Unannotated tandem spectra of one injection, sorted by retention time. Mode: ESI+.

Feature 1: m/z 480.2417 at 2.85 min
110.0719 379
120.0794 443
129.1009 999
130.0622 315
133.0956 241
136.0745 297
143.1163 283
158.0931 325
159.0915 403
175.1162 259
186.0905 249
187.1445 251
200.1344 311
201.1225 331
208.1057 255
212.1337 279
215.1329 251
227.1050 315
231.1143 241
240.1320 327
244.1290 373
258.1388 345
259.1059 267
309.1497 245
321.1405 241
387.1829 331
389.1942 243
471.2381 253

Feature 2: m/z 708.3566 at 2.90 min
102.0523 170
129.1016 999
141.0710 171
157.0991 159
183.1485 300
185.0894 240
187.0711 308
187.1444 229
195.0752 258
198.1253 181
216.1333 373
217.0813 370
231.0977 183
240.0967 270
240.1321 423
258.1087 246
258.1456 158
313.1862 211
442.2294 198
471.7374 160
480.2414 383
480.7410 174
528.7599 303
543.2738 269
571.3017 185
585.3153 240
585.8142 166
619.3010 182

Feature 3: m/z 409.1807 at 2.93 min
110.0715 123
113.0700 113
115.0848 114
120.0796 316
129.1034 130
130.0831 116
136.0777 181
143.1194 255
147.1101 137
154.0526 137
155.0798 125
157.0947 116
158.0907 218
164.1193 122
171.1103 137
175.1188 254
197.1291 145
199.1086 218
217.0847 143
224.1333 133
235.1111 116
249.1011 128
286.1494 121
321.1149 116
349.1787 355
350.1909 157
407.1877 956
409.1809 999

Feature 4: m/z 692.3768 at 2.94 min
102.0543 137
129.1012 106
130.0489 144
141.1013 283
169.0966 644
195.0759 119
213.0856 331
240.1338 693
241.0813 267
241.1343 106
259.0922 150
266.1474 85
298.1396 78
311.1696 175
316.1127 90
324.1180 161
337.1874 135
342.1277 999
343.1321 161
360.1367 245
408.2202 259
413.1656 286
414.1635 117
426.2371 85
471.3266 95
479.2585 168
499.3036 93
548.6520 81

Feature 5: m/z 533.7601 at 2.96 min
102.0541 259
110.0705 648
120.0790 311
129.1020 806
136.0748 381
141.1004 340
154.0515 199
156.0747 290
168.1132 236
169.1303 268
171.1099 245
173.1277 999
175.0692 211
175.1142 297
187.1436 308
199.1095 211
201.1216 490
204.1384 198
213.0848 221
217.0813 201
226.1208 199
231.0957 282
240.1354 303
244.1587 225
252.0968 202
258.1087 245
258.1442 274
285.1729 215

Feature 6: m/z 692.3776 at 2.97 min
102.0541 205
129.1017 165
130.0489 143
141.1019 333
169.0964 948
195.0757 182
213.0857 338
240.1336 999
241.0812 332
241.1360 141
259.0909 204
275.2063 180
283.1752 98
298.1373 136
311.1706 216
324.1179 166
332.1439 98
337.1867 208
342.1283 972
343.1337 244
360.1382 244
408.2238 218
413.1647 447
414.1682 97
431.1732 128
471.3268 160
479.2582 222
499.3044 105

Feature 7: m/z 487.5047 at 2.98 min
98.0568 190
102.0539 298
104.0523 190
110.0714 214
120.0792 202
126.0541 169
127.0855 274
129.1014 999
130.0863 154
136.0745 161
140.0753 148
146.0634 267
155.0808 176
158.0937 198
169.0631 219
174.0561 218
175.1172 262
183.0796 147
185.0911 148
199.1065 286
201.1217 274
229.1177 235
238.1438 153
243.1330 175
266.1608 171
294.1589 182
295.1513 148
337.1492 163

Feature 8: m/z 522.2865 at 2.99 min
102.0577 399
113.0700 315
120.0801 293
129.1003 999
135.0282 269
136.0714 335
141.1020 483
155.0812 320
169.0953 381
173.0916 307
175.1188 381
176.0799 262
181.0656 269
185.0552 293
185.1632 633
201.1199 375
202.0895 254
217.0809 404
228.1295 251
234.1359 265
277.0940 360
298.1424 280
321.1183 322
326.1812 320
342.1307 273
365.1419 254
409.1742 503
425.1420 364

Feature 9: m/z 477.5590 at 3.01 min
102.0562 245
110.0697 756
127.0879 213
129.1012 459
136.0744 999
141.1012 199
155.0823 252
157.1319 256
173.0912 399
173.1263 212
175.1168 673
181.1064 279
195.0781 204
195.1110 238
201.0853 521
201.1222 235
221.0973 208
248.1125 568
249.1202 239
266.1233 812
267.1257 230
269.1212 269
287.1328 290
304.1617 407
337.1618 281
369.2212 209
394.1776 288
417.2455 322

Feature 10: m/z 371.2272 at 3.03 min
110.0704 195
120.0798 269
129.1022 404
130.0481 191
130.0694 229
132.0806 166
133.0847 999
136.0711 286
138.0945 171
143.1147 215
147.1133 382
173.1259 229
175.1181 324
177.1118 626
201.1204 286
202.1282 169
211.1548 260
214.1718 195
224.0963 169
226.1554 298
229.1353 164
235.1134 222
254.1517 235
285.1990 229
289.2144 164
301.1497 173
322.1831 198
357.1929 175

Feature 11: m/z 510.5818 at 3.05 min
102.0550 286
110.0708 959
120.0792 175
129.1009 212
136.0750 999
155.0797 202
157.0952 177
157.1289 210
158.0933 163
173.0900 201
175.1174 587
181.1076 300
201.0873 176
201.1235 168
209.1014 396
226.1179 183
243.1340 166
266.1252 228
269.1244 217
287.1340 396
304.1603 287
337.1574 189
337.1972 221
365.1901 217
408.2343 175
417.2430 308
436.2279 257
488.2821 593

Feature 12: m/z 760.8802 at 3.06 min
110.0703 214
129.1021 222
169.0950 396
213.0847 310
240.1337 501
241.0814 297
242.1480 122
259.0937 135
311.1715 208
324.1145 192
332.1453 154
337.1891 152
342.1283 999
343.1317 188
360.1384 311
408.2207 259
413.1650 655
414.1683 151
426.2330 178
427.2454 140
431.1739 202
444.2411 251
445.2600 165
541.2946 481
545.7941 151
612.3319 458
683.3660 133
739.9655 200

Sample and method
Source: Homo sapiens
Instrument: maXis
Study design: Human gastrointestinal mucosal biopsies and stool were profiled by untargeted LC-MS metabolomics. Aqueous and organic extraction fractions were measured separately.
Method: aqueous extract, maXis
Material: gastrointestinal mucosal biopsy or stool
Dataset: Human dataset
MassIVE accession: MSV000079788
